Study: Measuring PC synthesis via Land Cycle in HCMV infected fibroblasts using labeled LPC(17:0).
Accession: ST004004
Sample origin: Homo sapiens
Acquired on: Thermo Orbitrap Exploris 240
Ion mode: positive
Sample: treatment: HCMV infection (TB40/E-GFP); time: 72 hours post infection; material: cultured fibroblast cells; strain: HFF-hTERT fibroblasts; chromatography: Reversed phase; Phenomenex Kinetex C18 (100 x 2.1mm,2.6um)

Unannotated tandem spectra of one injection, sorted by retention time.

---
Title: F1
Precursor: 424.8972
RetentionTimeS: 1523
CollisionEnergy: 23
peaks:
  82.0916: 69
  104.0528: 78
  124.8736: 80
  166.8729: 85
  170.2098: 75
  266.2183: 70
  356.8487: 100

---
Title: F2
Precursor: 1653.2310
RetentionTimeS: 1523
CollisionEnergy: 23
peaks:
  299.1957: 78
  328.5483: 72
  438.8221: 74
  710.5901: 100
  736.0142: 70
  771.3063: 84
  800.2489: 75
  948.6421: 75

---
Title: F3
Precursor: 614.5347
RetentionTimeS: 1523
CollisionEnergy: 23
peaks:
  109.1434: 66
  227.1237: 77
  357.0680: 100
  359.0691: 85
  370.3255: 68
  421.2188: 67
  436.9867: 69
  438.3161: 65

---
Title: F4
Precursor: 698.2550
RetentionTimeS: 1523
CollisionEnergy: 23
peaks:
  148.0781: 38
  202.0654: 86
  221.0852: 64
  234.0236: 47
  239.0955: 76
  295.1044: 100
  299.0618: 59
  369.1223: 99
  376.1785: 44
  405.8605: 42
  502.0537: 44
  536.8005: 56
  643.4284: 46

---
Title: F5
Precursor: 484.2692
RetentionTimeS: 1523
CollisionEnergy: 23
peaks:
  55.4863: 98
  73.7625: 73
  77.4772: 70
  79.3712: 68
  86.8144: 75
  98.1653: 67
  173.3895: 71
  188.5685: 66
  190.2335: 70
  208.1115: 85
  484.2736: 100

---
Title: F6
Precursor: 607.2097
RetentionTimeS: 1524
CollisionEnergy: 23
peaks:
  85.8919: 81
  95.0708: 84
  239.7289: 85
  291.9434: 100
  329.2256: 94
  485.5585: 92

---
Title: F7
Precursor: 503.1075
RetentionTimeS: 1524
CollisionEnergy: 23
peaks:
  64.9088: 27
  163.8632: 27
  167.0558: 31
  281.0511: 45
  299.0616: 100
  415.0368: 87

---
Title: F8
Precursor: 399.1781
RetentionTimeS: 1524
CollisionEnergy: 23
peaks:
  51.0561: 3
  54.0084: 3
  56.9819: 3
  399.1776: 100

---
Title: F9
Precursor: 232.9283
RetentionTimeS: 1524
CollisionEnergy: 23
peaks:
  73.9103: 91
  103.9046: 91
  106.0598: 100
  106.0646: 92
  194.1102: 99
  207.7562: 100

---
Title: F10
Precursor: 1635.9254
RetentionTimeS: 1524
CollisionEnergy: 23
peaks:
  150.8595: 90
  153.8439: 86
  157.3924: 76
  157.6426: 84
  280.8613: 88
  304.0759: 100
  368.0909: 89

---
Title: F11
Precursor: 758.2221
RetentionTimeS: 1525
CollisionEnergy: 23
peaks:
  80.9480: 6
  123.0378: 5
  149.0450: 9
  167.0557: 9
  221.0846: 12
  225.0432: 11
  239.0951: 14
  281.0511: 34
  295.1039: 10
  299.0616: 100
  341.0184: 11
  355.0699: 37
  359.0284: 41
  400.3836: 4
  415.0365: 37
  429.0887: 50
  503.1072: 54
  758.2259: 6

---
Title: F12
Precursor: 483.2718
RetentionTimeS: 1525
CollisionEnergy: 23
peaks:
  122.1077: 88
  160.1073: 70
  176.8563: 78
  289.9823: 100
  362.0435: 82
  423.9110: 73

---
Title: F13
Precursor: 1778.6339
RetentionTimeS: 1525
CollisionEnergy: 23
peaks:
  172.3828: 92
  179.1731: 75
  244.4712: 80
  265.2503: 69
  272.0873: 76
  278.3247: 83
  361.2169: 80
  366.5539: 90
  603.7311: 76
  934.6282: 100
  1416.1254: 84

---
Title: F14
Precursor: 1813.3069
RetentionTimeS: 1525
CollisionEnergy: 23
peaks:
  183.5421: 66
  194.1714: 51
  202.0887: 100
  361.3071: 63
  475.8228: 56
  866.1230: 54
  1365.1039: 62

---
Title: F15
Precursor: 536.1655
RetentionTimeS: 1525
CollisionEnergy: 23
peaks:
  68.0326: 30
  95.0897: 23
  145.8505: 27
  148.9544: 28
  156.0171: 26
  196.8693: 27
  227.2554: 24
  281.0505: 30
  299.0617: 100
  415.0369: 42
  458.9330: 28
  524.1215: 29

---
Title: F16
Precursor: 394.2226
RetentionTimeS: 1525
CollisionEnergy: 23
peaks:
  59.0905: 87
  82.9260: 99
  111.8493: 100
  266.1454: 90
  290.8654: 87

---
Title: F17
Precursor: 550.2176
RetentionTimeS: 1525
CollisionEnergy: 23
peaks:
  60.8508: 94
  80.2453: 89
  86.8148: 90
  87.7397: 85
  93.5798: 90
  140.0314: 82
  144.2840: 89
  191.0140: 87
  201.4100: 100
  213.2080: 90
  439.6193: 89

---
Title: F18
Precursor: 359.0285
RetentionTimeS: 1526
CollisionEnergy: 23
peaks:
  58.0284: 97
  105.0482: 88
  137.0324: 94
  261.7092: 98
  265.8720: 100
  279.3203: 93

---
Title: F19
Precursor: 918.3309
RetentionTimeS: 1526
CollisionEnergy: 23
peaks:
  146.1848: 57
  185.0992: 55
  202.0886: 100
  228.9697: 54
  254.1365: 55
  312.1779: 72
  335.7841: 62
  430.0531: 60
  441.0215: 55
  658.1890: 60

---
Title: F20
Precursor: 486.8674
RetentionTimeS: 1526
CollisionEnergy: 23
peaks:
  51.9207: 88
  127.8705: 98
  177.0497: 100
  220.2415: 98
  251.9714: 94
  264.7647: 100
  288.3230: 89

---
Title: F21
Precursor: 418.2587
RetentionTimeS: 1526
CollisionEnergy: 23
peaks:
  50.0993: 77
  52.2885: 80
  55.3805: 81
  69.3437: 76
  116.5839: 100
  117.8536: 78
  140.1625: 79
  166.6875: 90
  172.5279: 74
  312.4673: 76

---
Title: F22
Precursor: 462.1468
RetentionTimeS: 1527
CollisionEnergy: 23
peaks:
  66.0842: 91
  69.0423: 98
  101.8830: 100
  147.9128: 91
  149.0029: 85
  394.0548: 94

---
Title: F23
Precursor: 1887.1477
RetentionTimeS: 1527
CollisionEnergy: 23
peaks:
  153.8218: 62
  174.8018: 63
  202.0887: 100
  231.9211: 62
  248.9003: 60
  266.2936: 51
  287.5003: 54
  467.3033: 59
  481.0060: 53
  501.5780: 52
  865.3512: 70
  1203.9512: 63

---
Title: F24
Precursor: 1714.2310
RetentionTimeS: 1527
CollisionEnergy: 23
peaks:
  199.9845: 92
  229.7952: 76
  235.8608: 78
  259.5250: 85
  278.6282: 73
  283.4209: 80
  293.3017: 81
  309.3912: 87
  645.4895: 96
  799.3798: 87
  1335.1326: 100
  1338.4867: 77

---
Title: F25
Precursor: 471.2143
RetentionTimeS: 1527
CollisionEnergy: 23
peaks:
  51.0022: 25
  55.0130: 22
  62.9087: 20
  98.1063: 20
  236.2902: 21
  285.7275: 23
  288.3525: 22
  310.9601: 21
  350.6711: 20
  471.2146: 100

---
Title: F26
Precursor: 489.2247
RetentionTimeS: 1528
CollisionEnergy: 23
peaks:
  72.0665: 8
  150.8276: 8
  206.1826: 8
  389.7555: 8
  400.9855: 8
  489.2249: 100

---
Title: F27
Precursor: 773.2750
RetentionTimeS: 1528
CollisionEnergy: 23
peaks:
  85.9066: 64
  107.9670: 100
  121.8647: 69
  200.0029: 85
  219.1758: 63
  283.2584: 72
  344.8630: 67
  348.1426: 68
  413.7831: 57
  504.1781: 74

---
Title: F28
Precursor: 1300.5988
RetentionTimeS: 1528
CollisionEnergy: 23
peaks:
  173.9853: 100
  230.3336: 87
  240.9861: 89
  439.9737: 98

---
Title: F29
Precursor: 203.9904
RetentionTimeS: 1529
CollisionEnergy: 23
peaks:
  51.0315: 18
  52.9246: 16
  191.9601: 16
  203.9906: 100

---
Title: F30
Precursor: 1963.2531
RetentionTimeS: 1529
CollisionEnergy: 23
peaks:
  196.7773: 83
  196.8627: 86
  213.4148: 77
  236.0147: 86
  249.8327: 76
  300.5127: 81
  349.5416: 86
  402.3194: 79
  416.0471: 79
  684.0032: 72
  795.7029: 80
  1437.3066: 100

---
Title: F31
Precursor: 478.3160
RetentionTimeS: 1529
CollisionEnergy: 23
peaks:
  75.1021: 94
  82.0724: 73
  103.8903: 100
  168.0494: 79
  304.3604: 82
  464.5410: 82

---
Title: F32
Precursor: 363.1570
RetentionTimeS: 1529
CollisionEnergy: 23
peaks:
  71.8853: 21
  95.0484: 22
  133.8656: 23
  135.9951: 20
  233.0541: 30
  278.1998: 22
  330.8597: 21
  363.1572: 100

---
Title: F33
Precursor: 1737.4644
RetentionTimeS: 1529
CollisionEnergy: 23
peaks:
  165.6318: 100
  236.8207: 80
  286.7190: 79
  297.3136: 72
  333.7166: 99
  349.0849: 81

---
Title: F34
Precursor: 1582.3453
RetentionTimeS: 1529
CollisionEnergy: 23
peaks:
  177.3881: 77
  187.9337: 78
  213.2502: 69
  214.4085: 72
  222.9752: 84
  237.4913: 71
  245.8996: 79
  246.3098: 70
  278.5974: 80
  395.6887: 89
  427.7617: 76
  557.5392: 83
  1219.2897: 88
  1431.0173: 93
  1510.7947: 87
  1539.4130: 100

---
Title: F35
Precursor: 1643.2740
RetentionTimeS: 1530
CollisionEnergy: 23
peaks:
  184.0345: 97
  196.2029: 81
  210.9346: 84
  217.3464: 100
  309.2425: 78
  324.2364: 85
  327.4405: 95
  433.6042: 90
  937.6653: 83
  1074.1201: 83
  1185.5934: 93

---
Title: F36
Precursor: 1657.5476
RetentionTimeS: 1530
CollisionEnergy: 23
peaks:
  241.2008: 97
  249.2010: 83
  282.6140: 80
  371.3798: 81
  1617.4907: 100

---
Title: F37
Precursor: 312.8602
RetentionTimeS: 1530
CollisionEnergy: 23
peaks:
  104.0471: 20
  172.0994: 20
  181.8779: 20
  182.9022: 100
  195.2385: 18
  300.1278: 19
  312.8599: 25

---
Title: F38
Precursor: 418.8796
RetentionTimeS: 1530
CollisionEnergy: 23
peaks:
  56.0189: 90
  58.9070: 98
  115.0341: 93
  185.8885: 90
  252.9799: 100
  283.7592: 96
  343.2266: 86

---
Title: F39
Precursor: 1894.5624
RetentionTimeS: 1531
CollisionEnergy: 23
peaks:
  164.4341: 83
  198.6765: 81
  255.3739: 80
  279.3849: 97
  341.2468: 100
  375.3247: 87
  423.3032: 84
  1047.5291: 88
  1098.5073: 96

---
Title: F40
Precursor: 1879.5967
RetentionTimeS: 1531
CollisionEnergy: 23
peaks:
  154.0040: 77
  160.4485: 80
  162.9765: 75
  183.2979: 72
  187.4183: 85
  249.3971: 77
  636.8149: 84
  637.4725: 76
  778.5466: 100
  835.1973: 81

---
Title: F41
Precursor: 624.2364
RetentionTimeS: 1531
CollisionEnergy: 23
peaks:
  117.0352: 64
  117.9401: 80
  141.1231: 100
  149.8979: 71
  196.1920: 75
  295.1041: 94
  445.4828: 72
  454.9496: 78
  611.5383: 71

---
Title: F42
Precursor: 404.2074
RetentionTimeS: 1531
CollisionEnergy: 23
peaks:
  62.9866: 95
  119.8794: 92
  136.1169: 94
  168.0535: 93
  352.1940: 100
  388.1554: 94

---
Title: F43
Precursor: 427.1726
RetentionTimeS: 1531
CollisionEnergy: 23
peaks:
  92.0087: 16
  161.9821: 15
  194.8878: 17
  305.8904: 16
  427.1724: 100

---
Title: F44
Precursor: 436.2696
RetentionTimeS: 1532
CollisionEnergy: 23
peaks:
  77.9464: 65
  135.8320: 100
  154.1192: 70
  266.7462: 78
  395.6636: 87

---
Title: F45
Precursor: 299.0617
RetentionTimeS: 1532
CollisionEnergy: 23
peaks:
  55.0553: 79
  160.9394: 84
  225.1273: 97
  299.0625: 100

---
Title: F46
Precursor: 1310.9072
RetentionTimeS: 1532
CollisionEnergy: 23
peaks:
  451.4225: 89
  605.5167: 92
  804.4803: 100
  837.8648: 87
  873.3758: 94
  961.7389: 97

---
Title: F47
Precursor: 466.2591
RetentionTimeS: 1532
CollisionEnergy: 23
peaks:
  59.9454: 97
  118.0083: 85
  272.7203: 100
  313.2590: 100

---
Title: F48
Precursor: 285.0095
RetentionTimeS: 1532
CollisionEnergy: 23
peaks:
  55.0146: 97
  74.0332: 81
  82.8964: 75
  114.8372: 83
  170.0841: 100

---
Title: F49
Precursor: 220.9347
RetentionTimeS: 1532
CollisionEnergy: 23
peaks:
  54.0060: 23
  74.0582: 27
  87.0691: 24
  90.9766: 100
  93.9452: 23
  123.1203: 26
  157.0467: 23

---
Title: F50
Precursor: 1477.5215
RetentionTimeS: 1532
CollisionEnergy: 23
peaks:
  243.8206: 82
  318.2734: 81
  364.9843: 74
  394.9229: 74
  400.3368: 81
  481.2081: 76
  582.6848: 79
  611.1642: 84
  728.6896: 94
  822.3981: 72
  910.9161: 85
  1103.2598: 100
  1282.3773: 94

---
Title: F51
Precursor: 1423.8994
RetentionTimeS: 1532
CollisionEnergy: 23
peaks:
  379.3309: 89
  387.7346: 87
  439.8515: 83
  718.9623: 100

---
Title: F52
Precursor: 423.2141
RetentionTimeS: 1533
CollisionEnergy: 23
peaks:
  51.2838: 7
  56.4236: 7
  79.6900: 8
  80.1319: 7
  82.4670: 7
  124.8361: 8
  208.3212: 7
  308.1486: 7
  338.4376: 8
  423.2143: 100

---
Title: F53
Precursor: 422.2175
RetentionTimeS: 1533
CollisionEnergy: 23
peaks:
  50.3262: 95
  61.3137: 84
  65.1249: 100
  73.2873: 99
  148.7346: 95
  151.6562: 91
  155.3242: 80
  361.7660: 94
  374.2491: 83

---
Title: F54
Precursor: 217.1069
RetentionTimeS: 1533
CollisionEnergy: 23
peaks:
  65.0587: 18
  155.0701: 26
  217.1075: 100

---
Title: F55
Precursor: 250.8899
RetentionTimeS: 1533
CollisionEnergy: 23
peaks:
  56.9344: 42
  117.0908: 39
  131.0320: 41
  135.0807: 100

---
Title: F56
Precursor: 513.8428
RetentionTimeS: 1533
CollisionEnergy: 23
peaks:
  54.9870: 72
  56.0505: 79
  167.0414: 90
  272.7944: 69
  295.1157: 74
  335.2059: 100
  384.8906: 73
  489.0659: 84

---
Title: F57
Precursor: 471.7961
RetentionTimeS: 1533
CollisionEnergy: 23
peaks:
  51.1234: 97
  70.8580: 88
  71.7369: 97
  76.3470: 100
  108.3000: 85
  166.4659: 92
  186.6904: 97
  235.0212: 89

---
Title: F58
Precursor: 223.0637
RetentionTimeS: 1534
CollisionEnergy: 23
peaks:
  64.9859: 14
  156.0916: 11
  207.0326: 14
  209.0141: 13
  223.0631: 100

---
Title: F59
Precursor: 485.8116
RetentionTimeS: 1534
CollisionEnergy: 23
peaks:
  114.0266: 88
  124.0588: 100
  402.3922: 77
  469.2912: 80
  476.6829: 84

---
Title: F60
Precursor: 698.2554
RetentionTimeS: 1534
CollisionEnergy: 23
peaks:
  195.1909: 34
  239.0955: 66
  295.1030: 100
  328.8814: 34
  369.1229: 66
  376.9013: 36

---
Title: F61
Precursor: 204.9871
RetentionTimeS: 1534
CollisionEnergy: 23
peaks:
  88.9782: 12
  177.1603: 10
  204.9868: 100

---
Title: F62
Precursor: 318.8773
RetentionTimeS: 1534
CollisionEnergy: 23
peaks:
  65.9802: 81
  123.1301: 100
  135.1146: 98
  157.7984: 90
  292.8708: 89

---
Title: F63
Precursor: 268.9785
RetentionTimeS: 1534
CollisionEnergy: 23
peaks:
  74.0198: 82
  86.0858: 81
  99.9151: 100
  225.0002: 93
  234.8721: 78

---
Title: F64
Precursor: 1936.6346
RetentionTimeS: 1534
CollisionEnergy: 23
peaks:
  439.3135: 89
  1756.7786: 100

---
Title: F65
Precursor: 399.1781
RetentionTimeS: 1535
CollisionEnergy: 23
peaks:
  80.0038: 3
  87.0454: 3
  87.8743: 3
  214.0264: 3
  227.8508: 2
  309.8868: 2
  399.1777: 100

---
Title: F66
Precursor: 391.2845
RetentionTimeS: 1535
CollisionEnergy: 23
peaks:
  174.1429: 100
  177.9306: 92
  227.2226: 86
  240.1753: 84
  290.3546: 98
  303.9788: 98

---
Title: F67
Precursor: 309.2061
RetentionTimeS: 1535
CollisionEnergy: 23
peaks:
  51.2213: 93
  52.1283: 85
  53.0924: 85
  57.1594: 81
  65.7273: 79
  68.2963: 84
  74.3686: 82
  103.5331: 87
  109.3005: 90
  145.8768: 94
  152.7841: 86
  174.2827: 85
  196.5313: 100
  247.6193: 94
  264.9374: 85
  297.6491: 83

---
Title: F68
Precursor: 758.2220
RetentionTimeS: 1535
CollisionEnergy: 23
peaks:
  149.0450: 9
  152.8045: 4
  167.0558: 9
  221.0847: 12
  225.0429: 9
  239.0951: 18
  281.0507: 23
  285.0084: 5
  295.1044: 6
  299.0616: 100
  341.0187: 6
  355.0703: 36
  359.0287: 33
  415.0367: 34
  429.0884: 54
  503.1061: 46
  758.2211: 7

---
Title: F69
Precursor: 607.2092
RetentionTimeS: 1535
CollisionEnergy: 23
peaks:
  67.4882: 87
  70.7325: 82
  88.9782: 100
  93.7628: 88
  97.7532: 87
  233.6088: 90
  331.6333: 96

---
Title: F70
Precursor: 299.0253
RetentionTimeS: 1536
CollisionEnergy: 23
peaks:
  59.0304: 82
  67.0232: 92
  202.0489: 100
  291.9437: 93

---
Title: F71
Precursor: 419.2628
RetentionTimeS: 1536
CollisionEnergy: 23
peaks:
  56.0820: 78
  70.0311: 100
  71.9595: 87
  82.9958: 76
  121.1056: 78
  167.8012: 90
  291.7545: 71

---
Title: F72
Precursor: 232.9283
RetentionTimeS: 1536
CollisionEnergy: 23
peaks:
  62.9579: 91
  110.0387: 88
  141.0990: 97
  185.0517: 95
  193.8864: 90
  231.0238: 100

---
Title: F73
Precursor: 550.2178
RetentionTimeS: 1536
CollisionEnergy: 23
peaks:
  60.9037: 100
  96.8822: 91
  149.0708: 91
  353.7348: 86
  433.0805: 92

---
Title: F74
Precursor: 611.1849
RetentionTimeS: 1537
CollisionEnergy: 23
peaks:
  262.8584: 45
  315.1133: 38
  355.0710: 66
  356.0702: 100
  357.0678: 81
  358.0669: 98
  432.3194: 43
  494.4456: 48
